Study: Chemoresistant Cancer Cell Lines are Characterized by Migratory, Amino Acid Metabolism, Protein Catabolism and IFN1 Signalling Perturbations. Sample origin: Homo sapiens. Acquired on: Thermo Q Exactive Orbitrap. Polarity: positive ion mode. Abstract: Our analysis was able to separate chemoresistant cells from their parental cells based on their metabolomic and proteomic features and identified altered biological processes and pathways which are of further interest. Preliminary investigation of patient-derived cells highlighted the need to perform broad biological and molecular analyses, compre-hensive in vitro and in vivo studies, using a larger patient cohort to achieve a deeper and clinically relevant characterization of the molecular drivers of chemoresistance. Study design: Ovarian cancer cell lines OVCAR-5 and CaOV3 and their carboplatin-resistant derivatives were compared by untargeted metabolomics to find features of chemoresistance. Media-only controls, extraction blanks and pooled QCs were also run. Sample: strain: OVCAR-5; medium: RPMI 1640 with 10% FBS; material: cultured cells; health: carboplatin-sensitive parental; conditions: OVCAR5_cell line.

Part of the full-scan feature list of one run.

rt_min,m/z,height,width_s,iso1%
27.02,189.8811,2.0e6,7,-
27.02,187.8829,1.8e6,8,-
27.02,209.9149,1.7e6,8,-
27.02,211.9131,1.6e6,8,-
27.02,269.9762,1.5e6,6,-
27.02,300.8458,1.4e6,7,-
27.02,417.7747,1.4e6,11,-
27.02,283.8182,1.1e6,31,-
27.02,312.2169,1.0e6,8,18
27.02,325.8486,9.5e5,12,-
27.02,243.1955,8.7e5,7,-
27.02,323.8502,7.9e5,31,-
27.02,281.8203,7.4e5,24,-
27.02,156.0768,7.3e5,8,-
27.02,183.0654,7.1e5,8,-
27.02,301.8298,7.1e5,7,-
27.02,389.7782,6.7e5,6,-
27.02,214.8950,5.9e5,8,-
27.02,709.7906,5.8e5,7,-
27.03,502.7112,2.4e6,29,8
27.03,221.8974,2.3e6,9,-
27.03,192.8877,1.7e6,14,-
27.03,194.8859,1.7e6,14,-
27.03,500.7131,1.2e6,30,-
27.03,506.7077,8.9e5,9,-
27.03,593.6419,8.1e5,22,-
27.03,621.3185,6.2e5,6,-
27.03,223.8953,6.1e5,9,-
27.05,194.1177,1.2e6,36,-
27.06,257.2108,8.8e5,7,-
27.08,349.2644,3.0e6,16,48
27.08,176.9615,3.0e6,8,-
27.08,313.9833,1.8e6,6,-
27.08,310.8300,1.2e6,9,-
27.08,257.1521,1.1e6,12,-
27.08,308.8318,8.6e5,9,-
27.08,346.9815,7.4e5,6,-
27.08,391.9593,6.7e5,8,28
27.08,311.9450,5.6e5,4,-
27.09,194.0847,7.8e5,11,-
27.09,233.9673,6.4e5,9,-
27.09,212.1121,6.2e5,21,-
27.11,212.1288,6.3e5,13,-
27.11,174.0010,5.9e5,15,-
27.15,331.7554,8.6e5,7,-
27.15,286.2738,5.7e5,11,-
27.17,316.2844,2.4e6,21,-
27.17,197.0169,7.5e5,7,-
27.18,158.1540,2.6e6,25,-
27.18,149.0233,2.2e6,10,-
27.18,163.0754,2.0e6,21,-
27.18,362.7885,9.9e5,8,-
27.18,271.2265,9.8e5,20,-
27.18,199.1693,8.8e5,8,-
27.20,278.2116,1.5e6,32,-
27.20,497.3376,1.3e6,21,-
27.20,342.2651,1.2e6,14,-
27.20,85.0639,8.9e5,45,-
27.20,223.0964,7.3e5,32,-
27.20,253.1794,6.1e5,7,-
27.22,260.2219,2.3e6,26,-
27.22,119.0396,1.3e6,14,-
27.22,304.2480,1.2e6,24,-
27.22,295.2381,8.2e5,15,-
27.22,227.1452,5.8e5,7,-
27.23,277.2293,9.2e5,16,-
27.28,260.1857,1.1e6,8,-
27.28,454.8478,8.6e5,12,-
27.28,97.6839,6.8e5,17,-
27.28,566.4268,6.5e5,8,-
27.29,343.3058,1.1e6,11,-
27.31,340.1911,1.1e6,14,-
27.31,340.3150,1.1e6,17,-
27.31,227.1385,1.1e6,15,-
27.31,212.0846,8.7e5,30,-
27.31,120.0236,6.4e5,6,-
27.32,143.0396,1.9e6,35,-
27.32,215.1754,1.4e6,16,-
27.34,327.0080,1.8e6,22,-
27.34,394.3139,7.6e5,20,-
27.34,138.0914,7.5e5,10,-
27.34,155.1179,6.0e5,19,-
27.35,352.2381,1.1e6,5,-
27.35,266.2323,1.0e6,20,-
27.35,365.2065,8.5e5,9,-
27.35,469.3382,6.4e5,11,-
27.35,92.0584,5.7e5,19,-
27.37,227.2182,8.4e5,11,-
27.37,169.8763,8.3e5,32,-
27.37,256.1542,7.5e5,19,-
27.37,243.1499,5.9e5,6,-
27.38,239.1276,3.0e6,25,-
27.38,393.3113,2.4e6,23,-
27.38,329.0051,1.8e6,22,-
27.38,196.1696,9.6e5,27,-
27.38,356.2789,8.3e5,15,-
27.38,308.2794,7.8e5,10,-
27.40,113.3347,2.2e6,32,-
27.40,222.1853,1.7e6,21,-
27.40,353.2067,1.1e6,34,-
27.40,294.2063,1.0e6,25,-
27.40,619.4784,1.0e6,17,-
27.40,460.2930,7.7e5,9,-
27.40,144.1385,5.8e5,8,-
27.41,209.1649,2.5e6,35,-
27.41,277.1991,2.4e6,25,-
27.41,331.2018,1.5e6,24,-
27.41,360.1805,1.2e6,21,-
27.41,265.1038,1.1e6,12,-
27.41,410.3373,9.2e5,17,-
27.41,238.1439,7.1e5,6,-
27.41,261.1599,6.0e5,13,-
27.41,194.1541,5.6e5,8,-
27.43,212.1056,9.0e5,20,-
27.43,163.1328,7.1e5,6,-
27.44,453.4102,3.5e6,24,-
27.44,461.8571,2.4e6,16,-
27.44,476.3289,2.3e6,28,-
27.44,499.4048,2.1e6,25,-
27.44,100.1124,1.7e6,38,-
27.44,222.1488,1.4e6,26,-
27.44,249.2060,1.2e6,24,-
27.44,138.0914,9.3e5,15,-
27.44,212.1645,8.2e5,25,-
27.44,295.2380,6.2e5,6,-
27.46,456.3522,3.4e6,33,-
27.46,342.2647,8.9e5,7,-
27.46,453.5918,8.4e5,9,-
27.47,260.1853,1.2e6,13,-
27.47,343.1538,9.0e5,26,-
27.49,227.1521,1.7e6,35,-
27.49,703.4984,1.7e6,19,-
27.49,416.2675,1.1e6,18,-
27.50,462.3515,2.6e6,33,65
27.50,453.2374,1.3e6,5,-
27.50,114.0914,1.2e6,52,-
27.52,227.6770,2.5e6,26,-
27.52,348.2567,8.0e5,21,-
27.52,316.1083,7.8e5,13,-
27.52,331.7556,7.7e5,24,-
27.53,679.6314,1.5e6,23,-
27.55,724.5692,3.4e6,28,53
27.55,351.7518,1.9e6,36,-
27.55,453.4295,1.6e6,14,-
27.55,144.9882,9.8e5,28,-
27.55,117.5913,6.7e5,33,-
27.56,100.1090,7.1e5,14,-
27.56,169.1337,5.9e5,6,-
27.58,195.1230,8.9e5,26,-
27.58,227.0840,5.6e5,7,-
27.59,905.6765,1.4e6,10,-
27.59,210.1684,8.3e5,5,-
27.59,365.2071,5.7e5,21,-
27.61,453.4475,1.4e6,14,-
27.61,464.3349,1.1e6,24,70
27.61,372.2410,7.4e5,7,-
27.61,361.2439,6.2e5,5,-
27.64,97.6839,6.4e5,18,-
27.64,227.2653,6.0e5,5,-
27.65,340.3025,1.7e6,20,-
27.65,227.1941,8.0e5,6,-
27.65,172.1332,7.4e5,12,-
27.67,122.0965,1.0e6,16,-
27.67,144.9763,7.8e5,17,-
27.69,405.1992,7.5e5,16,-
27.69,360.1805,7.2e5,9,-
27.70,236.0738,6.9e5,10,-
27.72,340.1914,8.2e5,11,-
27.73,497.3379,7.7e5,17,-
27.73,180.1021,6.4e5,16,-
27.75,340.8038,7.1e5,9,-
27.75,249.1847,6.1e5,28,-
27.75,343.3052,5.7e5,13,-
27.76,356.2788,6.8e5,9,-
27.79,331.2539,1.5e6,26,-
27.79,340.3285,7.3e5,9,-
27.79,591.6434,6.5e5,13,-
27.79,593.6422,6.1e5,24,-
27.79,227.2132,5.9e5,9,-
27.81,276.7277,2.6e6,24,28
27.82,113.0710,1.4e6,25,-
27.82,257.1503,8.3e5,32,-
27.85,123.0553,7.7e5,19,-
27.87,373.2332,2.5e6,32,-
27.90,500.7130,8.7e5,34,-
27.94,144.9727,1.4e6,6,-
27.94,387.2485,6.9e5,34,-
27.98,106.0863,7.4e5,49,-
27.98,158.0967,7.3e5,16,-
28.01,144.9354,8.5e5,9,-
28.01,250.0509,6.8e5,38,-
28.05,118.0863,1.8e6,49,-
28.05,372.7510,6.8e5,27,-
28.05,453.3176,6.3e5,6,-
28.07,506.7075,8.8e5,9,-
28.07,95.0604,8.3e5,18,-
28.07,137.0711,6.1e5,28,-
28.08,145.0017,2.8e6,12,-
28.10,144.9564,9.3e5,5,-
28.11,144.9596,2.3e6,9,-
28.11,145.0080,1.0e6,3,-
28.13,136.0618,7.1e5,18,-
28.14,412.7828,6.5e5,19,-
28.14,374.7492,6.2e5,8,-
28.19,146.9641,8.2e5,12,-
28.21,212.0845,6.3e5,14,-
28.22,112.0870,2.5e6,54,-
28.22,340.2812,6.4e5,10,-
28.24,133.9596,7.1e5,16,-
28.24,724.5691,6.1e5,18,-
28.25,303.9677,9.3e5,38,-
28.27,145.0081,1.4e6,12,-
28.28,391.2842,5.7e5,35,-
28.30,414.7806,1.0e6,37,-
28.30,147.0251,9.6e5,9,-
28.31,146.9588,1.6e6,6,-
28.34,129.9579,8.1e5,21,-
28.34,156.0765,6.7e5,7,-
28.34,147.0065,5.7e5,12,-
28.37,215.0354,3.0e6,31,-
28.37,702.4959,1.5e6,20,-
28.37,212.1056,7.4e5,16,-
28.37,224.1279,7.0e5,35,-
28.37,227.1875,6.5e5,7,-
28.40,498.4020,1.3e6,34,-
28.42,701.4929,2.6e6,40,-
28.42,217.0334,1.4e6,26,-
28.43,356.2797,7.0e5,16,-
28.45,146.9587,2.2e6,9,-
28.45,305.9660,7.7e5,37,-
28.45,416.7792,7.6e5,31,-
28.46,145.0220,9.8e5,9,-
28.51,187.9989,5.6e5,8,-
28.53,146.9997,2.8e6,10,-
28.53,104.9587,1.3e6,5,-
28.53,120.9823,6.8e5,18,-
28.54,92.0581,7.2e5,36,-
28.56,145.8698,1.3e6,11,-
28.56,144.1026,1.1e6,22,-
28.57,332.1218,3.4e6,87,-
28.57,233.9539,7.1e5,12,-
28.59,317.8433,6.2e5,5,-
28.62,291.0953,1.4e6,20,-
28.63,147.0240,1.1e6,10,-
28.63,414.7809,8.7e5,11,-
28.65,421.0549,1.9e6,70,-
28.65,233.9394,1.3e6,5,-
28.65,132.1019,6.6e5,6,-
28.66,210.8987,1.9e6,80,-
28.66,212.8971,1.6e6,81,-
28.66,187.9989,8.7e5,9,-
28.66,504.7102,7.6e5,6,-
28.68,144.9566,2.9e6,12,-
28.69,146.9320,2.0e6,65,-
28.71,453.8456,7.2e5,11,-
28.72,250.0507,9.8e5,5,-
28.72,422.7435,7.7e5,9,-
28.74,129.9580,8.9e5,6,-
28.78,145.0129,1.1e6,9,-
28.80,504.7098,9.2e5,10,-
28.83,131.9615,2.7e6,59,-
28.83,153.8592,8.0e5,43,-
28.85,317.8436,9.9e5,15,-
28.86,359.8353,8.2e5,48,-
28.88,146.9624,2.7e6,8,-
28.88,270.9022,1.6e6,44,-
28.88,515.2658,1.2e6,80,-
28.92,419.0563,2.1e6,69,-
28.92,214.0907,1.1e6,7,-
28.94,289.0969,3.2e6,66,-
28.94,315.8453,2.4e6,52,-
28.94,268.9044,1.8e6,38,-
28.94,313.8470,1.7e6,25,-
28.94,322.8275,1.2e6,10,-
28.94,324.8656,1.1e6,23,-
28.98,146.9641,2.9e6,12,-
29.00,144.1017,1.4e6,9,-
29.01,133.9596,1.3e6,65,-
29.03,147.0256,2.2e6,27,-
29.03,322.8671,1.2e6,27,-
29.04,146.9351,2.0e6,36,-
29.04,331.1269,1.7e6,75,-
29.04,228.9109,1.3e6,40,-
29.04,153.8592,1.0e6,16,-
29.07,147.0037,2.2e6,14,-
29.07,331.8132,1.5e6,77,-
29.09,326.8634,1.1e6,19,-
29.14,146.9589,3.0e6,18,-
29.14,476.3291,2.2e6,46,-
29.14,317.8436,1.0e6,25,-
29.14,288.2532,8.1e5,6,-
29.15,147.0285,2.1e6,77,-
29.15,697.5420,8.3e5,19,-
29.15,272.2335,8.2e5,14,-
29.17,129.9580,1.2e6,40,-
29.18,146.9631,3.4e6,13,-
29.20,151.0323,1.1e6,11,-
29.21,145.8683,1.8e6,5,-
29.21,144.1043,1.7e6,7,-
29.24,228.9109,8.1e5,16,-
29.26,246.8762,2.0e6,70,-
29.26,233.9541,8.4e5,6,-
29.26,257.1496,8.1e5,21,-
29.27,242.7922,7.8e5,7,-
29.32,145.8702,2.1e6,9,-
29.32,144.1021,2.1e6,9,-
29.32,145.0165,7.5e5,12,-
29.33,335.8090,1.5e6,35,-
29.36,356.2795,6.5e5,5,-
29.38,383.2166,6.1e5,4,-
29.41,147.0256,1.8e6,17,-
29.42,144.1057,1.7e6,9,-
29.42,372.7511,1.2e6,27,-
29.44,105.9492,6.0e5,7,-
29.47,145.0080,2.6e6,20,-
29.47,404.7778,8.6e5,18,-
29.49,145.8694,1.4e6,23,-
29.52,146.9627,2.3e6,16,-
29.52,235.9376,1.4e6,14,-
29.52,498.4014,1.2e6,38,-
29.52,270.9023,8.5e5,30,-
29.58,92.0583,5.8e5,14,-
29.61,105.9575,7.9e5,40,-
29.61,256.0589,6.8e5,14,-
29.64,144.9340,3.0e6,26,-
29.67,146.9642,1.5e6,8,-
29.70,374.7488,8.8e5,32,-
29.71,105.9492,7.6e5,8,-
29.71,257.1496,6.9e5,10,-
29.73,268.9043,9.5e5,16,-
29.74,340.2383,8.4e5,9,-
29.76,424.7418,1.2e6,49,-
29.77,145.0269,3.5e6,72,-
29.79,145.0098,1.2e6,6,-
29.79,147.0290,1.2e6,47,-
29.80,422.7439,1.3e6,58,-
29.80,240.7938,6.4e5,5,-
29.82,146.9598,1.9e6,23,-
29.82,391.2843,7.2e5,28,-
29.85,250.0504,6.9e5,10,-
29.90,146.9352,1.1e6,33,-
29.90,187.9990,6.8e5,17,-
29.91,144.9602,3.3e6,13,-
29.91,498.4015,8.3e5,7,-
29.91,356.2793,7.6e5,16,-
29.91,240.7939,7.5e5,31,-
29.93,333.8111,2.5e6,75,-
29.93,92.0583,6.3e5,26,-
29.96,233.9390,1.4e6,53,-
29.97,147.0031,2.0e6,6,-
29.99,233.9240,1.4e6,31,-
30.00,144.9548,7.6e5,7,-
30.02,420.7457,6.9e5,15,-
30.05,146.9640,2.4e6,9,-
30.05,235.9319,8.2e5,9,-
30.08,383.2172,8.9e5,17,-
30.08,133.9597,5.8e5,11,-
30.09,146.9574,1.8e6,8,-
30.11,250.0509,5.8e5,10,-
30.15,144.1025,1.1e6,9,-
30.15,145.8694,1.1e6,8,-
30.17,92.0587,6.1e5,10,-
30.20,508.7058,8.4e5,8,-
30.22,146.9636,1.3e6,6,-
30.22,420.7457,6.8e5,7,-
30.23,145.0067,1.9e6,6,-
30.23,147.0043,1.0e6,15,-
30.25,272.2332,8.7e5,70,-
30.26,341.7639,7.3e5,9,-
30.28,214.0906,7.8e5,31,-
30.29,144.9665,2.0e6,11,-
30.31,146.9579,1.3e6,10,-
30.31,291.0951,7.8e5,26,-
30.31,257.1497,6.5e5,5,-
30.32,498.4013,6.8e5,26,-
30.34,315.8448,8.1e5,7,-
30.35,235.9220,1.3e6,9,-
30.35,235.9376,1.0e6,20,-
30.40,233.9338,8.4e5,10,-
30.40,145.8693,8.0e5,6,-
30.41,145.0079,1.4e6,8,-
30.41,373.2332,9.2e5,40,-
30.41,505.7126,6.8e5,20,-
30.43,383.2172,9.5e5,13,-
30.46,195.1228,6.7e5,33,-
30.46,105.9574,5.8e5,18,-
30.49,326.8230,6.1e5,7,-
30.50,146.9608,1.9e6,13,-
30.50,391.2841,6.5e5,13,-
30.53,146.9643,1.1e6,11,-
30.53,503.7142,7.3e5,13,-
30.57,145.0244,1.0e6,6,-
30.57,340.7819,5.6e5,6,-
30.58,508.7055,6.1e5,9,-
30.60,147.0292,8.7e5,5,-
30.64,168.0685,6.8e5,5,-
30.66,145.0113,8.5e5,13,-
30.66,391.2839,7.5e5,25,-
30.66,276.7277,7.4e5,39,-
30.70,145.8691,1.0e6,7,-
